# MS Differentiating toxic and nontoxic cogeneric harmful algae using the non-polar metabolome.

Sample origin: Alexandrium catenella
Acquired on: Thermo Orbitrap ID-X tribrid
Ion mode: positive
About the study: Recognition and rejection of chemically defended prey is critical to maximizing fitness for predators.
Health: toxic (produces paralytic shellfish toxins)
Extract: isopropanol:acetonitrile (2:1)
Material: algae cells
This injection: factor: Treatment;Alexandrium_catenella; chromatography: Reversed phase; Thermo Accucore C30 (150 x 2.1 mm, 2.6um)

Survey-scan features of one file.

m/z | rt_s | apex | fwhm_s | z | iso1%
633.452 | 181 | 2.6e6 | 3 | 1 | 46
600.484 | 181 | 1.9e6 | 3 | 1 | 50
839.542 | 181 | 1.6e6 | 3 | - | -
838.527 | 181 | 1.4e6 | 3 | 1 | 54
882.609 | 181 | 1.4e6 | 3 | 1 | 46
732.541 | 181 | 9.5e5 | 3 | 1 | 51
896.625 | 181 | 9.5e5 | 4 | 1 | 66
331.227 | 181 | 8.0e5 | 3 | - | -
359.258 | 181 | 5.7e5 | 3 | 1 | 37
762.552 | 181 | 5.3e5 | 3 | 1 | 46
837.531 | 181 | 4.4e5 | 3 | - | -
856.524 | 181 | 2.8e6 | 5 | 1 | 54
752.589 | 181 | 2.1e6 | 3 | 1 | 46
1751.053 | 181 | 1.4e6 | 3 | 1 | 98
829.584 | 181 | 1.0e6 | 3 | 1 | 26
961.511 | 181 | 6.1e5 | 4 | 1 | 68
762.531 | 181 | 4.2e5 | 2 | - | -
509.560 | 181 | 3.9e5 | 3 | - | -
870.588 | 181 | 3.8e5 | 3 | - | -
736.573 | 182 | 1.7e6 | 4 | 1 | 56
670.526 | 182 | 1.3e6 | 4 | 1 | 45
878.636 | 182 | 9.0e5 | 3 | 1 | 45
508.556 | 182 | 7.0e5 | 4 | - | -
1730.071 | 182 | 4.5e5 | 2 | - | -
959.554 | 182 | 4.1e5 | 4 | - | -
1550.990 | 182 | 9.3e5 | 3 | 1 | 101
828.598 | 182 | 7.0e5 | 4 | 1 | 68
784.524 | 182 | 4.4e5 | 3 | - | -
666.552 | 183 | 2.3e6 | 3 | 1 | 46
746.578 | 183 | 5.1e5 | 4 | 1 | 68
656.510 | 183 | 2.8e6 | 6 | 1 | 39
830.509 | 183 | 2.7e6 | 3 | 1 | 50
684.541 | 183 | 2.6e6 | 4 | 1 | 50
726.588 | 183 | 1.7e6 | 3 | 1 | 51
761.448 | 183 | 9.5e5 | 4 | 1 | 37
776.567 | 183 | 6.8e5 | 3 | 1 | 47
682.526 | 183 | 5.4e5 | 6 | - | -
419.316 | 183 | 4.3e5 | 13 | - | -
785.528 | 183 | 4.2e5 | 3 | - | -
894.173 | 183 | 3.9e5 | 3 | - | -
758.557 | 184 | 3.2e6 | 4 | 1 | 48
882.667 | 184 | 1.7e6 | 6 | 1 | 54
740.604 | 184 | 1.6e6 | 3 | 1 | 44
978.615 | 184 | 8.5e5 | 4 | 1 | 64
312.326 | 185 | 1.3e6 | 3 | 1 | 28
338.342 | 185 | 1.1e6 | 8 | - | -
824.565 | 185 | 8.4e5 | 3 | - | -
661.465 | 185 | 7.7e5 | 3 | - | -
413.267 | 185 | 4.9e5 | 3 | - | -
660.505 | 185 | 4.0e5 | 2 | - | -
1066.652 | 185 | 2.8e6 | 4 | 1 | 76
614.499 | 185 | 1.6e6 | 3 | 1 | 35
788.531 | 185 | 1.5e6 | 4 | 1 | 40
868.570 | 185 | 1.3e6 | 3 | 1 | 61
880.651 | 185 | 1.2e6 | 4 | 1 | 67
822.609 | 185 | 7.4e5 | 4 | - | -
462.415 | 185 | 7.1e5 | 2 | - | -
675.676 | 185 | 5.7e5 | 3 | - | -
708.562 | 186 | 1.9e6 | 4 | 1 | 35
742.583 | 186 | 6.5e5 | 7 | - | -
333.242 | 187 | 9.8e5 | 4 | - | -
1611.059 | 187 | 3.4e6 | 3 | 1 | 119
1616.015 | 187 | 2.8e6 | 3 | 1 | 145
705.561 | 187 | 2.5e6 | 4 | - | -
796.572 | 187 | 8.1e5 | 4 | - | -
742.562 | 187 | 6.2e5 | 4 | - | -
898.640 | 187 | 6.1e5 | 3 | - | -
768.539 | 187 | 6.0e5 | 3 | - | -
884.625 | 187 | 5.2e5 | 5 | - | -
1521.048 | 187 | 4.3e5 | 4 | 1 | 138
760.573 | 188 | 3.1e6 | 3 | 1 | 40
1439.022 | 188 | 2.9e6 | 3 | 1 | 80
670.468 | 188 | 2.2e6 | 4 | 1 | 37
938.672 | 188 | 1.9e6 | 9 | 1 | 65
173.449 | 188 | 1.6e6 | 6 | - | -
635.467 | 188 | 1.5e6 | 3 | 1 | 50
600.483 | 188 | 1.3e6 | 4 | 1 | 46
740.546 | 188 | 9.5e5 | 3 | 1 | 36
784.573 | 188 | 8.6e5 | 7 | 1 | 56
840.543 | 188 | 8.3e5 | 3 | 1 | 54
780.354 | 188 | 6.2e5 | 5 | - | -
792.897 | 188 | 5.9e5 | 4 | - | -
835.476 | 188 | 5.8e5 | 3 | - | -
1850.696 | 188 | 4.8e5 | 4 | - | -
887.490 | 188 | 4.3e5 | 5 | - | -
622.525 | 188 | 4.1e6 | 4 | 1 | 56
698.499 | 188 | 1.0e6 | 3 | 1 | 39
876.656 | 189 | 1.1e6 | 4 | 1 | 58
958.571 | 190 | 4.4e5 | 3 | - | -
392.288 | 190 | 4.4e5 | 6 | - | -
1424.918 | 190 | 4.0e5 | 2 | - | -
838.546 | 190 | 3.5e6 | 4 | 1 | 61
605.420 | 190 | 2.0e6 | 4 | 1 | 34
587.409 | 190 | 1.4e6 | 3 | 1 | 52
1028.630 | 190 | 1.3e6 | 3 | 1 | 63
649.458 | 190 | 1.1e6 | 4 | 1 | 38
383.400 | 190 | 1.0e6 | 3 | 1 | 20
331.227 | 190 | 7.7e5 | 3 | - | -
616.515 | 190 | 5.9e5 | 4 | 1 | 38
1231.814 | 191 | 1.2e6 | 3 | 1 | 84
